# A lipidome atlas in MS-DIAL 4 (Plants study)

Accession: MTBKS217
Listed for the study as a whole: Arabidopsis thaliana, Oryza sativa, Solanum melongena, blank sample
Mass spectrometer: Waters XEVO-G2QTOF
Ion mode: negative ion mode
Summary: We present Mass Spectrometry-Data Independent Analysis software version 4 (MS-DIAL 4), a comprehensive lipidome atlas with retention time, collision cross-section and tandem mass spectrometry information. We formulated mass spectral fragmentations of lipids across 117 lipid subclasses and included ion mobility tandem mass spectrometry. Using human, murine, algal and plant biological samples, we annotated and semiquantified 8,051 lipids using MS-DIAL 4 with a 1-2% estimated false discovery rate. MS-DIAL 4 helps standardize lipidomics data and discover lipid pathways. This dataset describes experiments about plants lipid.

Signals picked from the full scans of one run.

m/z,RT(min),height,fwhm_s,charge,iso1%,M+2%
1167.7314,6.47,7.2e2,4,-,-,-
1153.6942,6.48,4.8e2,2,1,46,-
1090.7331,6.48,4.3e2,7,-,-,-
125.0378,6.48,3.6e2,7,-,-,-
1107.6843,6.49,3.6e2,3,-,-,-
1125.7144,6.49,3.1e2,6,1,78,-
1165.7519,6.50,6.7e2,6,1,92,-
1155.7098,6.50,3.7e2,2,-,-,-
1116.7704,6.50,2.6e2,5,-,-,-
245.9450,6.51,2.9e2,7,-,-,-
112.9840,6.52,3.1e2,4,-,-,-
673.4785,6.52,3.0e2,6,-,-,-
1149.6244,6.53,3.7e2,3,-,-,-
130.0423,6.53,2.9e2,5,-,-,-
672.4615,6.54,6.6e2,3,-,-,-
195.8076,6.54,4.7e2,9,-,-,-
942.7115,6.54,3.8e2,8,-,-,-
142.8813,6.54,3.6e2,4,-,-,-
1063.7112,6.54,2.7e2,7,-,-,-
543.5267,6.55,2.6e2,5,-,-,-
256.8676,6.55,2.4e2,3,-,-,-
1129.7367,6.55,5.0e2,6,-,-,-
199.8018,6.55,4.4e2,2,-,-,-
124.0552,6.55,4.1e2,4,-,-,-
696.4649,6.56,6.9e2,6,-,-,-
1094.7768,6.56,5.4e2,4,-,-,-
124.0500,6.56,5.1e2,12,-,-,-
1067.7434,6.56,4.0e2,5,-,-,-
110.0375,6.56,3.9e2,3,-,-,-
156.9796,6.56,3.7e2,3,-,-,-
1100.7752,6.56,3.6e2,2,-,-,-
1010.7573,6.56,2.6e2,2,-,-,-
1131.7322,6.57,3.9e2,3,1,52,-
199.8057,6.57,3.5e2,5,-,-,-
136.0484,6.57,3.1e2,3,-,-,-
136.0522,6.57,5.4e2,6,-,-,-
106.0389,6.57,4.7e2,1,-,-,-
187.9409,6.57,4.6e2,6,-,-,-
1069.7548,6.57,3.4e2,3,-,-,-
1130.7573,6.57,3.0e2,2,-,-,-
886.6814,6.58,5.5e2,4,-,-,-
863.6470,6.58,3.6e2,4,1,71,72
1445.9379,6.58,6.8e2,6,-,-,-
322.7135,6.58,3.0e2,3,-,-,-
159.8921,6.58,2.4e2,5,-,-,-
870.6135,6.58,5.8e2,1,-,-,-
159.9777,6.58,4.2e2,11,-,-,-
134.8952,6.58,3.5e2,3,-,-,-
137.0085,6.58,3.3e2,5,-,-,-
801.5911,6.58,3.2e2,3,-,-,-
134.0358,6.59,3.7e2,6,-,-,-
257.8233,6.59,3.0e2,3,-,-,-
219.8453,6.59,2.7e2,1,-,-,-
1131.7094,6.59,2.6e2,2,-,-,-
127.0517,6.59,3.5e2,4,-,-,-
1095.7733,6.59,3.1e2,5,-,-,-
710.6033,6.59,2.7e2,2,-,-,-
1071.7956,6.59,2.6e2,3,-,-,-
231.9317,6.60,3.7e2,9,-,-,-
709.5862,6.60,3.6e2,6,-,-,-
699.4988,6.60,2.8e2,2,-,-,-
258.9030,6.60,4.4e2,2,-,-,-
875.6501,6.60,3.4e2,2,-,-,-
231.9294,6.61,6.0e2,9,-,-,-
942.7318,6.61,4.6e2,2,-,-,-
1009.7605,6.61,3.7e2,2,-,-,-
698.4800,6.61,2.7e2,2,-,-,-
101.9340,6.61,5.1e2,3,-,-,-
764.6051,6.61,5.0e2,1,-,-,-
673.4722,6.61,4.4e2,2,-,-,-
221.8411,6.61,3.4e2,3,-,-,-
116.9301,6.61,2.8e2,2,-,-,-
159.9740,6.61,6.7e2,2,-,-,-
320.7140,6.61,3.5e2,3,-,-,-
200.8607,6.62,3.8e2,2,-,-,-
765.6224,6.62,3.6e2,5,-,-,-
697.4834,6.62,6.2e2,3,-,-,-
255.8246,6.62,3.9e2,4,-,-,-
102.9332,6.62,3.7e2,1,-,-,-
199.8060,6.62,2.4e2,3,-,-,-
1058.8002,6.63,3.3e2,2,-,-,-
110.0332,6.63,3.8e2,4,-,-,-
120.0568,6.63,3.2e2,3,-,-,-
588.5215,6.64,4.3e2,1,-,-,-
1057.7929,6.64,6.7e2,7,-,-,-
764.6129,6.64,5.1e2,3,-,-,-
742.6778,6.64,3.9e2,2,-,-,-
871.6147,6.64,3.1e2,2,-,-,-
144.9252,6.64,2.9e2,2,-,-,-
146.9660,6.64,2.9e2,5,-,-,-
125.0341,6.64,2.6e2,4,-,-,-
1061.7867,6.64,3.1e2,2,-,-,-
731.6461,6.65,4.6e2,2,-,-,-
195.8072,6.65,3.4e2,2,-,-,-
160.9750,6.65,2.9e2,2,-,-,-
732.6495,6.65,4.6e2,5,-,-,-
134.8938,6.65,3.6e2,2,-,-,-
322.7153,6.65,2.6e2,2,-,-,-
123.0565,6.66,5.5e2,2,-,-,-
106.0402,6.66,5.4e2,1,-,-,-
